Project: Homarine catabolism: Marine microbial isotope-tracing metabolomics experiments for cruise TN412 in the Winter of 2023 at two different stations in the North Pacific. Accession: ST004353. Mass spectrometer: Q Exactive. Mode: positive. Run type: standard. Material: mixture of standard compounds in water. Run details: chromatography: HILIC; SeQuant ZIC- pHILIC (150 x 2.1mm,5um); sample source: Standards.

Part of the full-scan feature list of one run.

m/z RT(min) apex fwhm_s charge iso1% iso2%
183.101 7.14 3.2e4 14 - - -
60.057 7.14 3.1e4 15 - - -
110.035 7.15 1.7e5 7 - - -
93.070 7.15 1.3e5 208 - - -
138.066 7.15 1.1e5 8 - - -
114.066 7.15 8.2e4 5 - - -
112.051 7.15 6.6e4 8 - - -
94.040 7.15 6.6e4 12 - - -
158.081 7.15 5.0e4 46 - - -
387.026 7.15 4.5e4 12 - - -
199.169 7.15 3.9e4 23 - - -
98.985 7.15 3.9e4 27 - - -
216.095 7.15 3.7e4 16 - - -
311.040 7.15 3.1e4 8 - - -
97.089 7.15 2.9e4 8 - - -
144.065 7.15 2.9e4 12 - - -
119.035 7.17 2.1e5 16 - - -
273.084 7.17 1.9e5 11 - - -
136.630 7.17 6.6e4 15 - - -
137.464 7.17 5.9e4 10 - - -
262.105 7.17 5.4e4 15 - - -
202.992 7.17 5.3e4 8 - - -
106.065 7.17 4.2e4 6 - - -
210.135 7.18 7.0e4 15 - - -
492.324 7.18 4.0e4 30 - - -
275.091 7.18 3.8e4 27 - - -
109.102 7.18 3.0e4 12 - - -
178.072 7.20 1.0e5 14 - - -
181.010 7.20 1.0e5 12 - - -
163.075 7.20 3.4e4 14 - - -
200.054 7.21 1.5e5 16 - - -
102.067 7.23 2.2e5 5 - - -
117.066 7.23 2.1e5 6 - - -
85.077 7.23 2.1e5 6 - - -
111.056 7.23 1.9e5 6 - - -
99.067 7.23 1.8e5 7 - - -
108.056 7.23 1.8e5 4 - - -
166.098 7.23 1.5e5 4 - - -
109.076 7.23 1.2e5 7 - - -
89.071 7.23 1.2e5 6 - - -
